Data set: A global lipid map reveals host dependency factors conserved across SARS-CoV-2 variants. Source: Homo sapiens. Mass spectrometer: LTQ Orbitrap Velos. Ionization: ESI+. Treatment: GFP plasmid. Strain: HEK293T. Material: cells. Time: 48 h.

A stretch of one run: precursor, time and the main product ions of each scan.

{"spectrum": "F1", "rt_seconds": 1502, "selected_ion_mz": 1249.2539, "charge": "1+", "mz": [1217.3036,1216.6658,1129.1543,1128.4694,1041.1324,1215.9078,1233.1954,1055.2031,1126.8483,1040.1659,1215.0453,1231.7366,967.0446,1038.9846,966.0264,1127.5730,1162.1329,1143.3102,1053.9878], "RelativeIntensity": [100,68,59,42,21,20,18,15,9,8,7,6,6,5,5,5,5,4,3]}

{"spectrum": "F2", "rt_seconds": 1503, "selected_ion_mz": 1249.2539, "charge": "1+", "mz": [1216.1637,1128.0996,1215.5010,1127.1521,1214.2874,1040.0415,1054.1832,1232.2435,1142.2678,1053.1702,1125.7755,1039.3571,1160.9474,1141.5956,1230.8229], "RelativeIntensity": [100,69,47,23,21,20,11,11,7,7,6,5,4,4,3]}

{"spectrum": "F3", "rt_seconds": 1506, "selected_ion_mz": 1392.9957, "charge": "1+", "mz": [871.5150,1290.4828,843.2908,879.5491,799.4844,1330.0522,817.5116,800.1385,1291.3573,876.7968,1136.7351,368.0515], "RelativeIntensity": [100,88,77,68,60,39,27,27,12,10,9,7]}

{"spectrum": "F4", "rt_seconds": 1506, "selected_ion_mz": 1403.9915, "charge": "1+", "mz": [741.5143,857.4425,869.4308,1357.2522,1350.0253,853.6046,1388.4092,966.8699,1385.7765,525.0060], "RelativeIntensity": [100,83,77,41,36,35,28,23,18,8]}

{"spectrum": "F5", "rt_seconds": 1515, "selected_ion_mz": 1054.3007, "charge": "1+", "mz": [355.0707,299.0624,359.0292,239.0956,221.0849,149.0453,225.0436,285.0104,281.0517,415.0373,167.0560,341.0187,344.9774,429.0891,418.9962,400.9851,184.0732,475.0045,489.0562,295.1040,91.0577], "RelativeIntensity": [100,92,76,59,55,49,49,36,32,32,28,17,17,14,12,10,8,6,3,3,3]}

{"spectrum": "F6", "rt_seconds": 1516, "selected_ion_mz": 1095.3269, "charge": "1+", "mz": [814.7388,627.6570,1078.1296,1080.0363,512.5239,1028.9167,927.6483,815.3973,1048.1622,1026.0581,493.5005,786.4854,601.3940,945.9163,1013.6047,860.5349,919.0780,1020.1882,704.1050], "RelativeIntensity": [100,90,86,79,64,57,54,49,48,46,43,41,31,23,22,18,18,17,9]}

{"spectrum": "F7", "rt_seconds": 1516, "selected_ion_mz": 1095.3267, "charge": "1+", "mz": [1077.3376,1076.1295,1036.6882,1050.3090,1039.6368,1079.0320,863.3552,1037.4893,703.6902,875.5228,529.3904,485.5146,795.9822,430.4315,758.7664], "RelativeIntensity": [100,41,37,37,34,29,18,18,16,16,13,9,8,6,4]}

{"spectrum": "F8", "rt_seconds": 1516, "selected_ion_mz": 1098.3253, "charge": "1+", "mz": [1040.1095,979.8730,1011.1655,1033.8667,1058.9408,309.9776,1053.7303,307.1683,865.9498,513.2516,1060.9944,746.6588], "RelativeIntensity": [100,77,50,42,41,37,25,21,16,12,5,5]}

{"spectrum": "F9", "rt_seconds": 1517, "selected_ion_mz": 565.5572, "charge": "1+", "mz": [309.1407,253.1615,291.2818,297.3526,169.2191,197.2049,183.1055,239.1903,155.1868,127.1465,113.1183,281.2985,257.2283,151.0591,137.0016,123.1274,211.2661,325.2418,299.3440,125.1045,307.7312,207.1876,309.7669,477.1045,312.2708,267.2473,139.1094,282.2686], "RelativeIntensity": [100,77,74,68,47,47,46,43,36,35,35,23,18,14,13,13,12,10,8,6,5,5,4,4,4,3,3,3]}

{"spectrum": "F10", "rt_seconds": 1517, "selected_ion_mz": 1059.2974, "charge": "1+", "mz": [357.1274,356.1138,355.1061,281.0562,358.1132,283.1122,282.1186,506.1943,432.1952,430.2112,431.1337,429.1122,505.1683,266.9892,359.0863,268.1054,284.0697,343.1666,504.2196,503.1689,508.1908,342.1709,433.1251,269.1286,269.9780,507.2563,271.0684,341.1859,344.1168,434.2170,328.9379,250.9877,265.1277,417.2487,222.1095,418.0541], "RelativeIntensity": [100,84,45,39,39,36,35,34,31,30,26,24,22,20,19,18,18,16,16,15,14,14,13,13,12,11,9,9,9,7,7,7,7,7,6,6]}

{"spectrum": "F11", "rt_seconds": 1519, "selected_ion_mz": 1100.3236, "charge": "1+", "mz": [1040.5875,495.4190,1041.7639,523.4247,605.6580,577.7477,281.0952,992.8212,464.3611,429.1724,1074.9796,606.6925,1038.5503,341.1830,266.2755,813.7054,812.7772,918.0202,494.4819,1042.8508,436.3598,984.3030,1013.1685,465.1501,355.0969,803.2875,524.6970,1012.1019,578.5288,784.7009,981.8558,415.9952,415.0140,814.5543,461.0597,490.3754], "RelativeIntensity": [100,52,38,34,17,16,13,13,12,10,9,9,8,7,7,7,7,6,6,6,5,5,5,5,5,5,5,4,4,4,4,4,4,4,4,4]}

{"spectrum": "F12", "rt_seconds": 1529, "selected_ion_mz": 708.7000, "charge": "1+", "mz": [632.6653,650.6107,610.7069,690.4714,691.4001,588.8795,352.3107,496.7490,648.6205,494.4510,340.3066,673.1522,674.7100,184.0047,358.3894,621.4763,664.5363,424.7581], "RelativeIntensity": [100,71,21,18,12,11,11,9,8,7,6,6,5,5,4,3,3,3]}

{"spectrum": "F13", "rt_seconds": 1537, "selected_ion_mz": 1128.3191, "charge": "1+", "mz": [299.0630,359.0291,355.0707,225.0442,239.0957,149.0452,221.0856,356.0708,360.0303,167.0564,285.0104,300.0638,341.0201,281.0513,415.0368,429.0877,282.0512,226.0426,344.9753,418.9972,240.0959,222.0854,416.0393,430.0878,150.0446,342.0178,1066.2662,842.1803,1039.8162,485.4232,400.9840,161.1097,519.9139,726.4227,345.9794,1046.3354], "RelativeIntensity": [100,97,93,85,74,71,57,51,45,44,42,39,29,27,24,23,20,20,19,18,17,16,15,12,11,11,10,9,9,6,6,6,6,6,6,6]}

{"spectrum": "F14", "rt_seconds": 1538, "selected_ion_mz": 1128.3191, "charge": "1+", "mz": [299.0626,355.0707,359.0292,225.0436,239.0957,221.0850,149.0453,285.0106,167.0558,281.0518,341.0185,415.0381,429.0900,344.9770,418.9967,400.9852,295.1044,475.0035,227.0226,91.0577,326.9680,283.0305,373.0811], "RelativeIntensity": [100,98,93,72,69,64,56,46,31,30,30,28,22,20,16,12,8,7,6,3,3,3,3]}

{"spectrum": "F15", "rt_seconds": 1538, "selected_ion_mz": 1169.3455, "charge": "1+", "mz": [1148.6372,1132.6698,740.8412,581.7691,858.4948,1123.6736,832.5945,1151.9460,1053.4441,1093.7719,985.8563,558.2443,1152.8591,591.9221,1153.6946,1028.0081,889.0482,631.7796,1136.8698,965.6531], "RelativeIntensity": [100,47,43,42,39,33,32,31,31,29,29,29,24,22,21,18,15,11,9,6]}

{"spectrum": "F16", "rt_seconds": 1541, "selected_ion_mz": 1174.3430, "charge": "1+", "mz": [1130.9489,1005.7852,897.7867,1155.4714,908.7744,921.7767,570.4837,1115.3156,810.7796,1127.1715,1114.2349,1143.8951,571.4387,257.0069,1096.2195,1157.9626,877.8350,248.9987], "RelativeIntensity": [100,77,76,72,64,60,55,46,45,44,27,26,26,24,21,15,13,12]}

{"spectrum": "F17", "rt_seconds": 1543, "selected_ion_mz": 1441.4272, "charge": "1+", "mz": [851.5992,864.5613,849.3553,875.4352,867.4592,863.7052,850.4739,877.5298,865.3290,866.3710,852.5192,578.6052,839.4738,837.6666,847.6405,1187.5778,853.4995,876.6808,835.6130,904.6206,591.5958,592.7880,1424.0602,1188.2970,590.3232,838.4933,903.6234,879.7283,575.4420,1421.8372,603.6504,606.4918,878.4358,869.8652,1159.8317,893.4701], "RelativeIntensity": [100,81,60,55,47,47,47,46,39,39,36,34,32,26,25,22,21,21,21,20,18,17,16,15,14,13,13,13,12,12,12,12,11,11,10,10]}

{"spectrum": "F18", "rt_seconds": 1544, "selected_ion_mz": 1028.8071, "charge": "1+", "mz": [995.8557,998.8977,764.6797,996.9376,968.8118,1009.8313,1010.8602,982.6557,504.4761,946.8705,353.0936,969.7418,968.0656,970.8473,758.3748,1011.8834,923.9811,912.7553,941.7526,746.0472,854.8093,774.6213,1007.0598,896.4760,695.6171,746.8069,983.6858,984.9348,1014.0581,853.0442,792.5708,597.5805,943.6012,680.6205,476.7133,1008.9820], "RelativeIntensity": [100,85,84,70,53,47,44,40,35,30,30,30,18,18,18,17,16,16,15,15,14,14,13,12,11,10,10,10,9,9,9,9,8,8,8,8]}

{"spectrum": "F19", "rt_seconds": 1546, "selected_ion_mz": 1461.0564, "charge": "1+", "mz": [872.5593,885.6373,886.5740,853.6152,871.5461,868.5983,854.5573,884.8368,858.5055,867.5757,576.5557,881.4341,1204.2506,865.8457,575.6731,589.5956,1298.8191,839.4973,298.0023,900.8490,869.4680,899.7123,840.6144,860.7260,855.7917,701.5520,864.7281,1014.1333,1177.0321,1193.0303,875.8036,883.9113,1443.4994,1442.0564,603.7461,887.3184], "RelativeIntensity": [100,81,75,75,52,47,42,22,21,17,16,16,15,14,14,14,13,13,13,12,11,11,10,10,10,9,9,9,9,9,9,9,8,8,8,7]}

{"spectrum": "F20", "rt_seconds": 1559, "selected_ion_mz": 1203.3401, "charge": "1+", "mz": [299.0626,359.0293,225.0434,355.0707,239.0958,221.0849,149.0454,285.0103,300.0624,360.0290,281.0526,356.0712,167.0556,415.0365,341.0179,344.9777,226.0450,286.0119,416.0407,240.0980,222.0861,282.0537,429.0887,478.5328,906.9128,1130.4756,855.5496,577.3885,322.9976,198.1523,479.5120,266.9998,430.0950,91.0575,272.7716,315.3151], "RelativeIntensity": [100,72,72,66,60,60,59,38,35,34,34,30,29,25,20,17,13,13,12,11,11,10,8,6,5,5,5,5,5,5,5,5,5,5,5,5]}

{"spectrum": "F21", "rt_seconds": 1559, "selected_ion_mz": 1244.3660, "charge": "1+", "mz": [896.7701,1213.1003,1169.0905,1208.8016,921.4142,1184.8907,1211.0350,1209.9358,1200.1943,600.2662,960.6818,890.8130], "RelativeIntensity": [100,91,88,75,64,59,29,27,22,19,18,18]}

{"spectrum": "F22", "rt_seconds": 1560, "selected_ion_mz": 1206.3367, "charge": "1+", "mz": [225.0441,299.0619,239.0954,149.0450,301.0588,355.0703,361.0275,221.0845,359.0293,360.0286,300.0625,167.0560,285.0096,356.0733,281.0518,357.0677,362.0266,241.0928,240.0957,222.0864,134.1416,226.0455,396.9416,1014.3729,222.8307,250.0472,554.8151,490.4333,650.2914,180.1289,416.2775,648.1747,432.1467,930.4719,206.0308], "RelativeIntensity": [100,96,93,85,68,64,63,60,57,55,50,48,44,36,34,32,31,31,28,27,27,26,19,19,18,18,17,17,17,17,16,16,16,15,15]}

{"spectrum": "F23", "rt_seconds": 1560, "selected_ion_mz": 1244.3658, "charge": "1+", "mz": [1225.9404,906.0653,1226.7424,1192.9019,1159.2042,988.9802,506.4699,1238.7662,1190.8195,715.5567,1227.3873], "RelativeIntensity": [100,49,38,25,21,21,18,16,9,9,4]}

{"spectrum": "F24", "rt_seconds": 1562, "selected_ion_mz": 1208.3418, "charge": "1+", "mz": [431.1893,432.1568,357.1110,281.0924,433.0838,343.0533,429.1015,430.0957,507.1751,282.0571,355.0486,356.1295,505.2557,504.2167,358.0853,283.0236,506.1647,341.1319,342.0724,327.1124,434.1182,284.1615,903.6469,417.1794,1174.0714,1173.2734,344.1423,268.1271,345.0710,285.1180,329.0146], "RelativeIntensity": [100,83,66,62,60,57,55,55,50,48,47,46,44,42,39,38,36,35,26,25,23,20,19,17,14,14,13,13,12,12,11]}

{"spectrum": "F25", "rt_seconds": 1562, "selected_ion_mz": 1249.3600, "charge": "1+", "mz": [1188.9205,1230.8129,633.5553,642.4352,1017.9456,688.6794,1233.9808,892.5940,356.7445,1232.1024,643.4537,984.0077,906.8487,1207.9011,639.4312,646.7149,1219.7168,898.5165,616.7083,1199.5507,887.4477,671.3143,1210.5226,1208.9797], "RelativeIntensity": [100,93,85,81,72,72,67,67,65,63,43,28,22,21,20,18,17,16,14,13,13,9,7,7]}

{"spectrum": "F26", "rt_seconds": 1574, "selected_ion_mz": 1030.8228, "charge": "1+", "mz": [1030.8269,766.6910,962.8849,948.8630,971.9102,1012.4326,504.5199,847.9478,972.6940,970.7814,914.7773,508.5023,1013.5042,988.4982,902.3569,748.6453,986.8226,453.2528,718.5371,940.6882,943.8539,847.2085,480.4791,984.8789,997.8047,1000.9003,944.5891,985.5734,437.4419,845.6173,969.9973,701.5672,420.4723,383.4012,898.7227,522.3929], "RelativeIntensity": [100,30,20,14,11,10,10,9,8,7,7,7,6,5,5,5,4,4,4,4,3,3,3,3,3,3,3,3,2,2,2,2,2,2,2,2]}

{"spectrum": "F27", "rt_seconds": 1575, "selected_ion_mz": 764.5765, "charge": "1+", "mz": [746.6790,493.5014,465.4753,521.5637,745.6420,467.4730,547.5731,519.5338,491.5187,549.5291,575.4973,747.6912,507.5667,603.7437,505.4658,623.6050,577.5982,729.6333,605.6832,184.0855,705.6529,663.6646,523.6581,704.9733], "RelativeIntensity": [100,90,53,50,48,36,33,32,31,28,28,16,13,11,5,4,4,4,4,4,4,3,3,3]}

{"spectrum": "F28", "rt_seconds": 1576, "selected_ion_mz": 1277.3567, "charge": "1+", "mz": [355.0975,429.0934,281.0121,341.0427,430.0719,503.1790,356.1013,431.1097,505.0427,343.0293,357.1167,504.1152,327.0619,342.0211,415.1442,267.0613,1243.3068,295.1220,267.9834,325.0691,1245.2026,282.1167,283.0978,417.1676,578.2292,359.0723,799.4797,1244.3634,326.0448,416.1570,329.0685,1023.2949,1241.9606,269.0537,413.9149,403.3698], "RelativeIntensity": [100,72,47,38,34,31,26,24,22,21,21,20,16,16,13,11,11,8,8,8,8,8,7,7,6,6,5,5,5,5,5,5,5,4,4,4]}

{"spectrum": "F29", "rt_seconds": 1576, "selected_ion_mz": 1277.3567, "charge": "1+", "mz": [355.0445,429.0920,281.0110,341.0024,430.0938,503.2424,356.0596,504.1561,502.5823,342.0240,282.0062,267.0498,324.9422,415.0047,1242.3234,416.0207,428.4398,326.9603,1243.1006,369.0646,325.9829,577.2589,1244.0404,298.9485,266.0661,1241.0016,578.1911,401.0103,294.9669,265.0781,268.0799], "RelativeIntensity": [100,87,47,45,41,37,36,25,17,16,15,12,11,11,7,7,7,7,7,5,5,5,5,4,4,4,4,4,4,4,4]}

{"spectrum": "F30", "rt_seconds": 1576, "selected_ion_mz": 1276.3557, "mz": [299.0628,355.0711,359.0299,221.0851,225.0433,239.0958,149.0453,285.0109,429.0900,281.0511,415.0381,167.0560,341.0171,344.9751,489.0554,418.9972,295.1044,612.4857,929.8676,1021.5452,420.7087,277.2103,427.0961,665.3597,1260.8696,324.0102,638.8049,883.1909,543.7007,367.2535,437.7339,211.2654,96.8712,595.8967,318.1627,465.4217], "RelativeIntensity": [100,86,63,59,53,50,43,28,27,26,25,24,14,10,10,9,8,4,4,4,4,4,4,4,4,4,4,4,4,4,4,4,3,3,3,3]}

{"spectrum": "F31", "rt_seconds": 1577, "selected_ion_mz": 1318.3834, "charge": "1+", "mz": [930.9453,1263.6984,1300.7665,1120.1145,1261.7279,1091.8314,1203.8010,445.3729,967.0275,653.5308,1258.6093,1287.1451,1301.4497], "RelativeIntensity": [100,95,84,75,66,57,56,50,40,36,28,24,21]}

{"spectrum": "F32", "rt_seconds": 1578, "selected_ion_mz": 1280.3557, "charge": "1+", "mz": [355.0571,429.1755,356.0740,430.1273,505.1929,343.0857,357.0958,431.0637,1280.3534,342.1113,341.0734,504.1940,1246.4514,283.3375,281.0795,432.2257,506.2637,266.9546,282.1455,507.3505,327.0117,269.1713,358.1805,503.1923,345.1395,326.0292,416.1997,1235.8204,725.3159,359.0830,415.1288,433.0760,284.1956,325.0503,1243.9178,296.0314], "RelativeIntensity": [100,77,62,55,46,46,44,43,35,35,29,28,27,26,25,20,19,15,14,13,13,13,12,12,12,12,9,9,9,9,8,8,7,7,7,6]}

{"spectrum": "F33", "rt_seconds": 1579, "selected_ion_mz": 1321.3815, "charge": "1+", "mz": [1160.0210,1259.6433,1265.0283,1302.9572,1282.1562,1267.1219,1270.0841,1311.4990,1261.8014], "RelativeIntensity": [100,86,79,77,69,68,38,33,28]}

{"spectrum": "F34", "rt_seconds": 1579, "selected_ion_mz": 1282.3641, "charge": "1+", "mz": [431.0742,357.2125,355.0470,506.3323,356.1984,432.0974,429.2263], "RelativeIntensity": [100,99,79,73,65,65,64]}

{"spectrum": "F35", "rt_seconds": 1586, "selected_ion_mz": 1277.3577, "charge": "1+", "mz": [1260.1364,429.0623,355.1063,281.0698,1261.0880,503.1449,325.0580,1243.0106,356.1134,430.1597,431.1425,341.0819,357.1135,369.0059,504.1479,327.1368,343.0240,1220.0144,1243.6774,1245.3358,1238.8574,744.7408,384.9941,296.9230,1021.8365,1241.6388,980.0153,370.0493,505.1599,878.6693,543.6279,877.7568,270.9802,1233.2201,1038.5552,1141.8792], "RelativeIntensity": [100,96,95,86,75,67,61,60,56,50,46,39,37,35,28,27,26,24,24,20,19,18,16,16,15,15,15,15,15,13,13,13,13,12,12,11]}

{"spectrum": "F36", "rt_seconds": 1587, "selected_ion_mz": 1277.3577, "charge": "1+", "mz": [355.0745,429.0649,430.1561,504.1942,356.0860,341.0472,281.0869,324.9762,1242.0316,503.2012,267.0417,327.1777,576.8975,1195.0150,264.8938,1219.3953,369.1590,415.0829,342.0411,1238.0081,1224.3412,281.9980,1021.9730,1240.8994,1243.4558,370.1387,1220.2626,1197.7156,416.1409,1244.2158,268.0450,1151.0078,945.1841,354.2585,1260.1521,1249.5486], "RelativeIntensity": [100,85,58,44,43,40,29,29,28,24,22,17,16,15,14,12,12,12,11,10,10,10,8,8,8,8,8,8,7,7,7,7,7,6,6,6]}

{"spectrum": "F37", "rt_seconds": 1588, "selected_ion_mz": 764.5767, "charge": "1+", "mz": [746.6218,493.4393,521.5520,745.5908,549.4307,747.7102,519.4555,507.5382,467.4106,495.4483,465.4158,577.6589,663.3320,523.5385,491.4471,704.5886,394.9392,547.5441,623.4531,497.6047,728.8085,748.6030], "RelativeIntensity": [100,69,43,37,22,17,16,13,10,10,9,9,9,7,5,5,5,4,4,4,4,3]}

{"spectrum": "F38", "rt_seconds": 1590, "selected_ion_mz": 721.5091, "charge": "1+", "mz": [184.1344,703.6804,437.2982,663.5410,702.7065,704.6194,661.4348,465.2502,397.3796,639.5858,653.4698,601.5912,658.8430,623.6495,595.4904,597.6746,482.5703,689.7729,415.2288,540.6240,662.5911,443.0784,677.4708,439.3358,532.3673,364.3280,688.6233,324.3884,580.6368,638.5620,407.2587,499.3504,355.3727,635.9637,513.5861,581.4936], "RelativeIntensity": [100,68,67,47,41,39,36,33,27,24,21,19,19,19,18,17,15,15,14,14,13,12,12,10,10,9,9,9,9,9,8,8,8,7,7,7]}

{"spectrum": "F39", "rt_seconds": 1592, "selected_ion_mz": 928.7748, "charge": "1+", "mz": [910.6680,911.7965,690.5076,868.4907,672.5551,478.3727,796.5721,718.6531,643.8315,496.3732,898.8048,524.5209,745.8403,893.9315,644.7125,627.4695,450.3220,870.5374], "RelativeIntensity": [100,34,15,11,10,10,8,5,5,5,4,4,4,4,4,4,3,3]}

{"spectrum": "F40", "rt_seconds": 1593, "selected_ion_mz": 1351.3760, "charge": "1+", "mz": [1245.1936,1002.9301,1333.7424,1110.7638,504.0452,355.1787,356.1767], "RelativeIntensity": [100,99,88,54,36,13,5]}
